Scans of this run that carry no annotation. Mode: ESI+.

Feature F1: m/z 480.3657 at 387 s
mz	I(rel)
104.109	84
105.110	49
111.092	42
117.097	46
127.151	43
139.144	47
158.037	59
165.054	55
166.063	44
184.071	100
185.076	42
209.073	42
214.151	42
277.158	48
279.153	43
289.147	51
302.145	41
303.166	45
304.141	42
358.975	47
406.300	43
409.291	41

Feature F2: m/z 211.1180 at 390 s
mz	I(rel)
98.897	39
98.986	100
118.920	24
120.975	29
123.998	36
124.957	29
133.061	30
136.932	24
139.020	23
140.951	30
142.014	24
159.122	31
168.080	32
170.952	34
172.953	31
181.069	9
182.995	17

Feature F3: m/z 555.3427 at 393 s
mz	I(rel)
137.132	16
164.009	15
184.070	27
185.131	14
190.999	25
233.095	16
236.979	13
239.236	35
241.103	14
275.101	14
279.206	15
289.154	100
290.153	19
313.272	46
314.278	17
342.151	13
347.666	14
363.378	16
377.264	14
496.337	16
507.215	26
525.225	26

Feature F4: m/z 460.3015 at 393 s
mz	I(rel)
95.086	25
104.126	24
120.967	23
124.082	26
134.096	23
162.939	24
176.993	83
195.009	24
223.032	26
231.133	28
240.095	26
286.130	28
319.833	28
323.865	26
334.412	27
337.261	31
337.297	23
343.267	26
417.237	100
418.236	56
419.260	32
460.298	25

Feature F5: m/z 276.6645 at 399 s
mz	I(rel)
95.086	74
96.090	42
104.107	50
109.102	93
112.990	52
119.087	93
145.102	42
149.025	84
153.022	42
172.956	44
184.069	51
185.103	43
190.059	49
202.982	44
208.006	48
210.966	68
240.029	43
241.006	100
254.037	99
272.042	43
272.062	46
274.187	43

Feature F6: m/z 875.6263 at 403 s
mz	I(rel)
104.105	12
186.821	9
248.156	10
266.281	8
284.289	14
305.240	9
389.263	8
400.065	8
409.310	8
420.286	11
438.296	100
438.349	9
439.296	27
440.302	22
445.261	23
482.370	10
504.341	53
505.344	10
506.329	8
506.763	7
511.951	8
512.346	20

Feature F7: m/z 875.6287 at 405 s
mz	I(rel)
104.107	14
313.275	9
341.054	16
353.271	11
427.253	11
438.310	14
445.263	12
480.358	10
483.255	11
483.377	11
491.300	11
501.332	15
504.340	100
504.391	10
505.347	23
506.360	20
512.348	15
520.331	10
526.364	11
550.769	11
560.245	12
567.325	10

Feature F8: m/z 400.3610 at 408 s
mz	I(rel)
46.983	61
51.047	63
85.028	62
109.101	60
110.068	50
129.079	100
135.082	56
144.103	80
150.090	50
184.075	81
189.152	55
214.145	67
216.177	50
233.077	52
240.126	58
278.743	82
298.213	51
299.145	56
341.264	75
365.235	52
380.007	55
382.187	58

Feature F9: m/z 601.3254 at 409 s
mz	I(rel)
109.099	52
133.060	49
133.104	53
199.140	57
209.121	51
240.999	55
254.117	49
258.003	57
289.055	57
294.195	51
372.168	49
377.269	53
392.308	55
394.222	49
399.058	53
445.264	100
467.278	84
492.246	60
514.277	67
523.203	79
569.288	58
598.294	52

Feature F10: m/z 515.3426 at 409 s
mz	I(rel)
104.108	59
123.117	70
132.108	100
145.101	74
148.958	59
166.055	61
184.080	68
216.060	62
233.070	80
252.078	64
286.304	59
289.079	58
329.974	74
413.088	59
463.233	64
464.356	59
469.763	65
484.799	83
496.314	64
499.263	68
513.309	77
513.424	59

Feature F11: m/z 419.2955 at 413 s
mz	I(rel)
127.036	57
146.985	66
147.031	75
151.052	65
161.034	65
161.094	55
164.018	57
165.049	59
179.143	57
189.169	75
233.186	71
261.114	100
306.213	56
311.059	61
315.219	69
326.093	56
336.884	66
343.149	64
352.963	56
356.085	55
389.267	61
417.253	86

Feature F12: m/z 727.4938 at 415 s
mz	I(rel)
104.106	79
177.106	86
193.048	91
271.314	79
315.163	79
324.937	88
364.905	84
376.241	96
377.258	100
389.196	75
406.264	95
410.157	77
420.192	81
431.737	93
436.348	88
438.284	86
441.189	75
461.313	77
463.316	82
566.766	81
578.794	82
592.710	79

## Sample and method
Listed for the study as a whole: Acropora, Porites
Instrument: maXis
Study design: Coral holobionts on remote reef islands were sampled along transects across the interface with competing algae or other corals. Samples A to E run from coral, through the interaction zone, into the competitor. The study tests how self versus non-self interactions change the coral metabolome.
Run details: material: coral or algae tissue disc; extract: 70% methanol; method: maXis qTOF positive mode; transect sample: A; setting: Malden island
Study: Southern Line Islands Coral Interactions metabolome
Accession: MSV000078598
